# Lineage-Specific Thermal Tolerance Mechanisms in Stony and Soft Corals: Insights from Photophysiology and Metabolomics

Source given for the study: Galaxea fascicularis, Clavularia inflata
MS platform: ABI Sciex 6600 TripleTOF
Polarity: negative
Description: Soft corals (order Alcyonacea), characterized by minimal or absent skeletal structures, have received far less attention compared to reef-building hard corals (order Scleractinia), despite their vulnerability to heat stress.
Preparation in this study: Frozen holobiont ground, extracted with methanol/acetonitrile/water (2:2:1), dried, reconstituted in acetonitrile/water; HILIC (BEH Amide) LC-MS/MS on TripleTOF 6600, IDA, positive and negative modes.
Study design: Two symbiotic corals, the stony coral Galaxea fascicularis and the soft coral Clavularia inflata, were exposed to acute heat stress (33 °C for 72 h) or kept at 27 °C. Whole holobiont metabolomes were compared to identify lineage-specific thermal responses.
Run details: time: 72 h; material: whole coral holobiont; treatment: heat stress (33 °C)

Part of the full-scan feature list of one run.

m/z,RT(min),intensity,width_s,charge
118.965,1.07,1.2e6,8,-
119.036,1.07,1.2e6,5,-
195.103,1.07,1.1e6,3,-
171.103,1.07,1.0e6,5,-
151.015,1.07,1.0e6,5,-
181.016,1.07,9.2e5,6,-
91.030,1.08,8.5e6,5,-
315.197,1.08,5.6e6,11,1
726.553,1.08,4.0e6,7,1
131.036,1.08,3.5e6,77,-
283.264,1.08,2.4e6,9,-
182.047,1.08,1.7e6,11,-
194.046,1.08,1.5e6,7,-
155.071,1.08,1.5e6,5,-
269.191,1.08,1.4e6,4,-
118.927,1.08,1.4e6,4,-
266.184,1.08,1.3e6,4,-
295.228,1.09,8.3e6,6,1
109.004,1.09,5.9e6,104,-
121.004,1.09,3.8e6,73,-
509.241,1.09,2.5e6,6,-
1132.839,1.09,2.5e6,6,1
311.186,1.09,2.3e6,6,-
271.207,1.09,1.6e6,9,-
88.004,1.09,1.5e6,79,-
170.011,1.09,1.3e6,8,-
950.670,1.10,3.8e6,10,1
150.998,1.10,3.6e6,54,-
405.343,1.10,2.6e6,5,-
460.284,1.10,1.9e6,6,-
186.974,1.10,1.1e6,3,-
435.203,1.11,9.1e6,9,-
339.218,1.11,7.0e6,5,1
506.206,1.11,5.7e6,10,-
391.228,1.11,4.1e6,11,-
209.118,1.11,3.7e6,12,-
114.934,1.11,2.8e6,54,-
152.996,1.11,2.6e6,9,-
120.020,1.11,2.3e6,95,-
419.312,1.11,1.5e6,6,-
101.024,1.11,1.4e6,7,-
256.236,1.11,1.3e6,5,-
107.025,1.11,1.3e6,6,-
837.482,1.12,6.6e6,8,1
833.544,1.12,6.0e6,9,1
839.497,1.12,5.8e6,9,1
347.259,1.12,4.6e6,12,-
126.905,1.12,2.8e6,24,-
814.486,1.12,2.8e6,9,-
113.024,1.12,2.2e6,13,-
265.148,1.12,1.9e6,9,-
146.000,1.12,1.7e6,12,-
124.052,1.12,1.6e6,7,-
129.019,1.12,1.5e6,11,-
405.232,1.13,8.9e6,9,-
817.511,1.13,2.7e6,13,-
447.203,1.13,2.6e6,5,-
632.457,1.13,2.5e6,11,-
102.010,1.13,2.4e6,100,-
401.246,1.13,2.4e6,10,-
136.015,1.13,2.0e6,8,-
123.979,1.13,1.9e6,17,-
429.278,1.15,2.4e6,9,-
375.218,1.15,2.2e6,9,-
271.228,1.15,2.1e6,6,-
835.467,1.15,2.1e6,9,-
129.989,1.15,1.3e6,9,-
783.531,1.16,4.9e6,7,1
89.014,1.16,3.9e6,13,-
805.513,1.16,3.5e6,8,-
279.197,1.16,2.6e6,3,-
772.522,1.16,2.5e6,13,-
487.280,1.16,2.5e6,7,-
104.025,1.16,2.0e6,54,-
101.321,1.17,5.1e6,9,-
665.395,1.17,3.7e6,11,-
188.399,1.17,3.1e6,15,-
93.021,1.17,2.7e6,60,-
553.296,1.17,2.2e6,9,-
78.959,1.17,2.0e6,8,-
269.212,1.18,9.4e6,7,-
980.717,1.18,8.4e6,9,1
819.530,1.18,7.2e6,11,-
140.986,1.18,4.1e6,32,-
797.547,1.18,3.7e6,9,-
161.995,1.18,3.4e6,28,-
85.054,1.18,3.0e6,5,-
251.165,1.18,2.5e6,13,-
157.052,1.18,2.2e6,15,-
407.258,1.18,1.8e6,5,-
212.002,1.18,1.7e6,15,-
122.000,1.19,6.9e6,81,-
813.483,1.19,5.6e6,11,-
96.009,1.19,5.4e6,14,-
130.041,1.19,4.1e6,113,-
119.036,1.19,3.1e6,8,-
419.256,1.19,2.6e6,6,-
129.970,1.19,1.9e6,55,-
462.299,1.19,1.8e6,12,-
99.020,1.20,8.3e6,17,-
101.319,1.20,2.2e6,11,-
94.005,1.20,2.1e6,46,-
771.518,1.21,5.2e6,11,-
966.702,1.21,4.5e6,8,-
172.025,1.21,4.0e6,15,-
820.533,1.21,2.7e6,9,-
779.499,1.21,2.2e6,11,-
952.686,1.22,7.0e6,9,1
79.957,1.22,5.6e6,16,-
124.972,1.22,2.9e6,39,-
313.181,1.22,2.8e6,9,-
80.002,1.22,2.1e6,7,-
478.174,1.22,1.9e6,5,-
331.192,1.23,7.4e6,21,1
199.134,1.23,4.5e6,17,-
377.215,1.23,4.5e6,11,-
167.108,1.23,4.0e6,9,-
491.187,1.23,3.9e6,11,-
761.452,1.23,3.4e6,12,-
124.999,1.23,1.9e6,22,-
119.025,1.23,1.8e6,7,-
712.538,1.23,1.5e6,12,-
182.047,1.23,1.4e6,23,-
151.999,1.23,7.2e5,33,-
134.000,1.24,6.6e6,67,-
815.498,1.24,5.8e6,13,1
789.483,1.24,4.2e6,13,1
938.670,1.24,2.8e6,6,-
141.021,1.24,2.4e6,99,-
391.180,1.24,1.9e6,10,-
381.265,1.24,1.5e6,15,-
375.231,1.24,1.0e6,5,-
138.031,1.24,7.8e5,5,-
94.013,1.24,7.4e5,41,-
924.655,1.26,4.0e6,6,1
380.254,1.26,2.4e6,13,-
785.451,1.26,1.5e6,5,-
915.561,1.26,1.1e6,5,-
180.005,1.26,8.3e5,11,-
477.172,1.27,5.1e6,10,-
387.148,1.27,4.7e6,11,-
628.326,1.27,1.3e6,8,-
596.394,1.27,1.2e6,12,-
83.001,1.27,9.6e5,52,-
132.020,1.27,7.2e5,37,-
268.200,1.27,5.7e5,3,-
208.000,1.28,2.3e6,76,-
187.025,1.28,1.8e6,17,-
161.010,1.28,1.5e6,65,-
136.999,1.28,1.4e6,43,-
166.051,1.28,1.3e6,13,-
626.328,1.28,1.2e6,11,-
357.207,1.28,9.9e5,4,-
839.619,1.28,8.6e5,34,-
157.015,1.28,8.1e5,15,-
88.169,1.28,7.5e5,7,-
389.164,1.29,3.6e6,9,1
363.231,1.29,3.1e6,10,-
124.040,1.29,2.4e6,8,-
625.269,1.29,1.7e6,7,-
769.489,1.29,1.5e6,9,-
136.015,1.29,1.5e6,58,-
293.176,1.29,1.4e6,5,-
1067.541,1.29,1.1e6,11,-
210.023,1.29,1.1e6,5,-
139.040,1.29,9.0e5,10,-
265.181,1.30,5.7e6,18,-
84.830,1.30,5.2e6,7,-
563.230,1.30,3.3e6,7,1
85.166,1.30,2.1e6,7,-
576.439,1.30,2.0e6,13,-
265.148,1.30,1.8e6,20,-
579.285,1.30,1.6e6,5,-
271.228,1.30,1.5e6,5,-
151.026,1.30,1.1e6,71,-
388.152,1.30,8.7e5,5,-
713.541,1.30,7.9e5,7,-
282.179,1.30,6.7e5,3,-
243.992,1.30,6.1e5,5,-
174.041,1.30,6.1e5,7,-
757.503,1.31,4.6e6,15,1
85.054,1.31,4.5e6,7,-
148.040,1.31,1.8e6,10,-
623.413,1.31,1.3e6,11,-
165.092,1.31,1.3e6,9,-
121.030,1.31,6.9e5,12,-
84.942,1.32,2.2e6,9,-
661.339,1.32,1.5e6,17,-
780.505,1.32,6.7e5,5,-
323.223,1.32,5.4e5,3,-
221.118,1.33,2.4e6,8,-
762.455,1.33,1.8e6,9,-
751.467,1.33,1.7e6,10,1
150.056,1.33,9.8e5,25,-
160.015,1.33,7.5e5,35,-
487.307,1.33,5.9e5,4,-
73.029,1.33,5.4e5,9,-
209.058,1.33,5.4e5,4,-
740.457,1.33,5.2e5,5,-
582.379,1.34,7.4e6,10,1
337.239,1.34,5.1e6,12,1
170.997,1.34,2.2e6,8,-
146.000,1.34,1.4e6,32,-
749.452,1.34,1.2e6,9,-
153.031,1.34,1.1e6,7,-
214.072,1.34,7.9e5,5,-
140.035,1.34,6.8e5,7,-
609.397,1.36,8.2e6,11,1
117.929,1.36,4.9e6,71,-
193.000,1.36,1.9e6,15,-
920.650,1.36,1.4e6,5,1
570.402,1.36,1.1e6,9,-
169.016,1.36,9.2e5,41,-
177.990,1.36,6.8e5,33,-
156.057,1.36,6.6e5,4,-
363.181,1.36,6.4e5,7,-
254.031,1.36,4.7e5,5,-
735.436,1.37,2.5e6,12,1
127.004,1.37,1.1e6,10,-
559.405,1.37,6.8e5,5,-
140.010,1.37,6.3e5,10,-
117.021,1.38,4.0e6,91,-
118.927,1.38,1.4e6,42,-
589.407,1.38,1.3e6,13,-
304.237,1.38,1.2e6,20,-
115.030,1.38,7.9e5,26,-
551.253,1.38,7.8e5,9,-
587.392,1.38,7.1e5,7,-
88.015,1.38,6.1e5,5,-
77.015,1.38,6.0e5,7,-
91.030,1.39,9.2e6,3,-
100.999,1.39,6.3e6,67,-
837.613,1.39,5.1e6,43,-
436.274,1.39,2.5e6,11,-
134.895,1.39,1.5e6,36,-
413.291,1.39,1.2e6,10,-
152.035,1.39,8.4e5,18,-
183.042,1.39,7.2e5,29,-
137.011,1.39,6.1e5,4,-
197.058,1.39,5.9e5,31,-
525.238,1.40,5.3e6,7,1
857.603,1.40,2.4e6,31,-
290.184,1.40,1.0e6,17,-
141.092,1.40,9.5e5,4,-
881.509,1.40,9.4e5,15,-
132.032,1.40,6.0e5,6,-
98.036,1.40,4.6e5,3,-
880.619,1.41,1.2e6,15,1
207.103,1.41,8.8e5,10,-
150.992,1.41,6.9e5,10,-
229.181,1.42,8.8e6,6,1
532.386,1.42,5.8e6,11,1
271.207,1.42,3.5e6,7,1
177.092,1.42,1.6e6,9,-
125.097,1.42,1.2e6,15,-
129.989,1.42,6.7e5,33,-
555.301,1.42,6.4e5,6,-
225.113,1.42,5.8e5,6,-
568.364,1.42,5.6e5,4,-
995.540,1.42,5.5e5,12,-
169.087,1.43,3.4e6,15,-
863.491,1.43,2.0e6,14,1
645.433,1.43,1.9e6,9,1
953.521,1.43,1.6e6,23,-
133.016,1.43,1.3e6,38,-
151.113,1.43,9.4e5,4,-
176.010,1.43,8.1e5,12,-
355.190,1.43,6.2e5,5,-
158.000,1.43,5.1e5,18,-
98.025,1.44,5.6e6,20,-
289.181,1.44,4.7e6,17,-
283.192,1.44,4.1e6,18,1
287.165,1.44,3.1e6,9,-
838.617,1.44,2.8e6,39,-
243.197,1.44,1.7e6,6,-
866.515,1.44,1.5e6,16,-
810.582,1.44,1.4e6,11,-
285.207,1.44,1.3e6,15,-
124.004,1.44,1.0e6,26,-
778.576,1.44,7.3e5,17,-
185.083,1.44,5.1e5,13,-
786.530,1.45,3.9e6,7,1
115.077,1.45,2.9e6,5,-
518.370,1.45,2.0e6,15,-
269.191,1.45,1.3e6,9,-
261.186,1.45,1.2e6,13,-
927.511,1.45,1.1e6,27,-
570.490,1.45,1.1e6,5,-
86.001,1.45,9.8e5,7,-
83.396,1.45,9.7e5,7,-
149.011,1.45,9.4e5,42,-
856.636,1.45,7.7e5,21,-
530.371,1.45,7.4e5,9,-
793.560,1.45,6.8e5,5,-
538.270,1.45,6.3e5,8,-
79.018,1.45,5.2e5,7,-
813.548,1.47,3.6e6,7,1
849.584,1.47,2.2e6,6,1
841.511,1.47,9.7e5,9,-
794.609,1.47,9.3e5,35,-
930.530,1.47,7.8e5,19,-
281.176,1.48,4.6e6,22,1
378.265,1.48,1.5e6,6,-
748.534,1.48,1.2e6,13,-
893.640,1.48,9.6e5,17,-
894.641,1.48,8.7e5,17,-
531.391,1.48,7.6e5,4,-
148.999,1.48,5.9e5,29,-
112.986,1.48,5.4e5,18,-
375.291,1.49,3.2e6,7,1
835.566,1.49,1.3e6,7,1
840.498,1.49,8.1e5,18,-
173.047,1.49,5.4e5,7,-
838.480,1.49,5.3e5,6,-
81.838,1.49,5.2e5,4,-
116.025,1.50,7.3e6,128,-
809.583,1.50,2.7e6,34,-
411.312,1.50,2.3e6,5,1
799.533,1.50,2.1e6,7,1
211.134,1.50,1.8e6,13,-
722.522,1.50,1.5e6,9,1
110.025,1.50,1.2e6,24,-
829.571,1.50,1.1e6,33,-
177.006,1.50,5.9e5,5,-
124.015,1.50,5.9e5,6,-
928.515,1.50,5.5e5,18,-
556.474,1.50,5.4e5,4,-
772.512,1.51,2.0e6,6,1
447.135,1.51,1.2e6,13,-
140.035,1.51,6.8e5,18,-
795.611,1.51,6.2e5,9,-
263.165,1.51,6.1e5,11,-
830.580,1.52,1.1e6,37,1
838.526,1.52,9.9e5,8,-
990.508,1.52,6.3e5,12,-
209.058,1.52,4.9e5,11,-
349.202,1.53,6.5e6,15,1
906.635,1.53,1.5e6,6,1
708.507,1.53,1.5e6,8,-
878.603,1.53,9.1e5,6,-
910.617,1.53,8.9e5,5,1
139.015,1.53,6.5e5,16,-
357.102,1.53,6.1e5,6,-
98.036,1.53,5.7e5,13,-
133.041,1.53,5.6e5,7,-
951.572,1.54,2.6e6,17,1
503.359,1.54,2.0e6,8,-
1018.538,1.54,8.6e5,18,-
892.620,1.54,7.0e5,5,-
183.067,1.54,6.6e5,20,-
187.113,1.54,6.4e5,4,-
287.202,1.54,5.5e5,7,-
171.103,1.55,8.2e6,16,1
183.103,1.55,1.5e6,10,-
844.596,1.55,8.2e5,26,-
289.166,1.55,8.2e5,5,-
710.521,1.55,6.6e5,9,-
180.034,1.55,6.3e5,13,-
156.031,1.55,5.7e5,13,-
245.030,1.55,5.5e5,3,-
488.315,1.56,9.9e5,12,-
283.155,1.56,7.8e5,5,-
257.078,1.58,8.2e5,5,-
184.063,1.58,7.6e5,29,-
169.052,1.58,7.5e5,40,-
537.308,1.58,5.8e5,5,-
359.223,1.59,3.6e6,8,1
341.085,1.59,1.9e6,20,-
937.582,1.59,1.1e6,24,-
188.021,1.59,9.4e5,34,-
998.553,1.59,6.8e5,12,-
989.504,1.59,6.6e5,12,-
221.032,1.59,5.2e5,7,-
223.995,1.60,6.2e5,13,-
379.286,1.60,6.2e5,4,-
451.320,1.60,5.5e5,5,-
277.146,1.60,5.0e5,5,-
991.514,1.61,9.2e5,23,-
474.300,1.61,8.0e5,12,-
845.602,1.61,6.6e5,14,-
935.578,1.62,5.5e6,19,1
321.083,1.62,7.5e5,9,-
137.011,1.62,6.3e5,16,-
445.260,1.62,5.7e5,9,-
114.936,1.62,5.0e5,7,-
827.601,1.63,1.6e6,32,-
897.621,1.63,7.6e5,14,-
513.306,1.63,6.3e5,5,-
573.276,1.63,6.1e5,6,-
492.327,1.63,5.0e5,5,-
527.300,1.63,4.9e5,5,-
460.284,1.64,7.0e6,12,1
608.308,1.64,1.3e6,7,1
574.288,1.64,9.3e5,12,-
85.001,1.64,8.8e5,40,-
86.001,1.64,8.8e5,7,-
992.520,1.64,8.8e5,20,1
152.986,1.64,8.1e5,12,-
446.267,1.64,7.0e5,10,-
965.501,1.64,6.2e5,16,-
